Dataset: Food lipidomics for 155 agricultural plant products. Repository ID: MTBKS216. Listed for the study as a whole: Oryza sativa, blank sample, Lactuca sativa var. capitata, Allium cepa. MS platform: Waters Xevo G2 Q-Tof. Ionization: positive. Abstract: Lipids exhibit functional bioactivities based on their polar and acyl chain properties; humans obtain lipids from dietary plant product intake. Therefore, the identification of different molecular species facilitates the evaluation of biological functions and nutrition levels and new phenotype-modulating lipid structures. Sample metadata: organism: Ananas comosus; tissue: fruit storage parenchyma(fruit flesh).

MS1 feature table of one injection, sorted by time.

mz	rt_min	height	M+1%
906.849	8.92	4.6e2	-
914.817	8.92	4.2e2	-
111.095	8.93	7.4e2	-
932.856	8.93	5.8e2	58
840.783	8.93	4.6e2	-
908.810	8.94	3.4e2	-
880.799	8.94	3.0e2	-
129.102	8.95	7.0e2	-
916.835	8.95	6.5e2	-
882.775	8.95	5.7e2	-
932.810	8.95	3.6e2	-
897.751	8.95	3.2e2	-
838.767	8.96	7.8e2	-
1018.918	8.96	6.3e2	80
171.149	8.97	5.7e2	-
973.870	8.97	3.3e2	-
973.830	8.98	8.7e2	-
843.778	8.98	4.3e2	-
958.847	8.98	3.7e2	-
924.761	8.98	2.8e2	69
371.326	8.98	2.7e2	-
167.033	8.99	7.2e2	-
128.106	8.99	6.3e2	-
905.854	9.00	3.4e2	-
916.804	9.01	6.8e2	-
803.752	9.01	5.9e2	-
931.853	9.01	5.1e2	-
427.385	9.01	3.8e2	-
137.107	9.01	3.2e2	-
844.770	9.01	3.1e2	-
864.810	9.01	8.9e2	-
1018.883	9.01	5.3e2	-
139.124	9.01	4.8e2	-
853.807	9.01	3.4e2	-
952.835	9.01	2.7e2	-
838.795	9.02	1.0e3	-
972.868	9.02	7.2e2	-
824.765	9.02	3.7e2	-
427.365	9.02	3.1e2	-
1281.383	9.02	2.7e2	-
1280.317	9.02	2.6e2	-
734.677	9.02	9.5e2	-
923.761	9.02	5.2e2	-
733.645	9.02	4.9e2	-
718.553	9.02	4.8e2	-
680.630	9.02	4.7e2	-
111.097	9.02	3.2e2	-
199.177	9.02	3.2e2	-
427.376	9.03	4.7e2	-
946.823	9.03	4.2e2	-
1280.366	9.03	5.1e2	-
866.790	9.04	8.8e2	-
151.125	9.04	6.7e2	-
301.214	9.04	5.6e2	-
735.682	9.04	5.0e2	-
207.158	9.04	4.2e2	-
850.804	9.04	3.8e2	-
129.105	9.04	3.5e2	-
933.793	9.04	3.0e2	-
706.656	9.04	2.8e2	-
1276.359	9.04	5.7e2	-
971.868	9.04	5.0e2	-
423.400	9.04	3.3e2	-
783.495	9.04	2.7e2	-
171.150	9.04	7.8e2	-
972.856	9.04	5.9e2	-
839.791	9.04	5.0e2	-
338.341	9.04	3.8e2	-
111.092	9.05	7.7e2	-
395.362	9.05	3.9e2	-
209.081	9.05	3.3e2	-
716.521	9.05	4.1e2	-
907.854	9.05	3.4e2	-
694.617	9.06	3.9e2	-
128.109	9.06	3.9e2	-
409.383	9.06	2.8e2	-
170.127	9.06	1.0e3	20
1279.353	9.06	6.4e2	-
720.663	9.06	6.3e2	-
714.513	9.06	5.8e2	-
125.111	9.06	5.1e2	-
738.707	9.06	3.6e2	-
427.391	9.06	2.8e2	-
890.819	9.07	4.8e2	-
697.615	9.07	4.3e2	-
681.636	9.07	4.1e2	-
155.118	9.07	3.1e2	-
838.766	9.07	6.6e2	-
718.541	9.07	4.4e2	-
733.656	9.07	3.2e2	-
398.382	9.07	7.8e2	-
905.831	9.07	5.2e2	-
943.863	9.07	3.7e2	-
1280.357	9.07	3.5e2	-
413.273	9.07	3.0e2	-
692.508	9.07	2.7e2	-
279.161	9.08	4.7e2	-
876.796	9.08	5.9e2	-
142.124	9.08	2.8e2	-
694.638	9.09	9.0e2	-
734.670	9.09	7.4e2	-
125.106	9.09	6.3e2	-
891.802	9.09	4.4e2	-
850.790	9.09	3.0e2	-
877.812	9.09	2.7e2	-
171.136	9.09	6.0e2	-
114.093	9.09	4.2e2	-
878.817	9.09	2.9e2	-
1392.393	9.10	8.4e2	-
427.365	9.10	4.6e2	-
838.792	9.10	3.9e2	-
796.724	9.10	3.9e2	-
825.773	9.10	2.7e2	-
398.392	9.10	4.7e2	-
852.798	9.10	4.2e2	-
190.961	9.11	9.0e2	-
1277.362	9.11	4.7e2	-
397.386	9.11	9.3e2	-
930.853	9.11	7.7e2	-
891.823	9.11	5.5e2	-
114.088	9.11	3.5e2	-
1397.395	9.12	5.6e2	-
904.784	9.12	4.1e2	-
170.153	9.12	2.7e2	-
864.807	9.13	3.3e2	-
167.036	9.15	5.3e2	-
852.813	9.16	5.2e2	-
1398.386	9.17	5.0e2	-
970.874	9.18	7.6e2	-
969.865	9.18	7.2e2	-
301.223	9.18	5.9e2	-
1358.372	9.19	9.1e2	-
207.161	9.19	4.1e2	-
183.149	9.19	4.1e2	-
971.893	9.19	3.9e2	-
686.686	9.19	2.8e2	-
1396.365	9.20	5.5e2	-
169.134	9.21	8.9e2	-
1397.411	9.21	7.0e2	-
199.179	9.21	2.8e2	-
427.382	9.23	5.8e2	-
338.351	9.23	2.7e2	-
279.162	9.24	4.4e2	-
248.167	9.24	4.0e2	-
830.779	9.24	3.0e2	-
139.115	9.24	2.8e2	-
681.639	9.25	6.5e2	-
129.104	9.25	5.3e2	-
954.864	9.25	3.0e2	-
125.108	9.25	5.6e2	-
1358.390	9.25	3.5e2	-
251.190	9.25	2.7e2	-
680.632	9.26	7.0e2	-
139.124	9.26	4.9e2	-
207.165	9.26	2.6e2	-
694.657	9.26	7.2e2	-
171.151	9.26	5.9e2	-
916.838	9.26	5.0e2	-
199.170	9.26	4.8e2	-
854.809	9.26	4.5e2	-
1291.403	9.26	4.2e2	-
722.670	9.26	4.0e2	49
1392.364	9.26	3.4e2	-
111.093	9.26	8.6e2	-
167.036	9.26	5.3e2	-
338.338	9.26	4.1e2	-
450.358	9.26	3.8e2	-
935.794	9.26	3.7e2	-
1395.354	9.26	3.7e2	-
118.087	9.27	3.9e2	-
383.364	9.27	8.6e2	-
690.526	9.27	3.0e2	-
894.788	9.28	7.7e2	-
128.108	9.28	5.0e2	-
397.383	9.28	4.1e2	-
883.772	9.28	3.1e2	-
1278.336	9.28	2.9e2	-
381.351	9.29	3.8e2	-
183.152	9.29	3.2e2	-
761.585	9.29	3.3e2	-
694.630	9.30	5.0e2	-
207.162	9.30	3.7e2	-
403.240	9.30	3.6e2	-
1320.244	9.30	2.8e2	-
920.851	9.30	9.9e2	-
895.773	9.30	5.4e2	-
810.746	9.30	3.2e2	-
850.781	9.30	3.1e2	-
279.168	9.31	4.0e2	-
917.825	9.31	3.1e2	-
718.530	9.31	4.4e2	-
142.123	9.32	3.4e2	-
1319.205	9.32	2.8e2	-
892.834	9.32	3.8e2	-
114.094	9.32	3.5e2	-
137.105	9.32	2.9e2	-
947.881	9.33	9.1e2	-
183.148	9.33	5.1e2	-
279.161	9.33	3.3e2	-
919.854	9.33	1.0e3	-
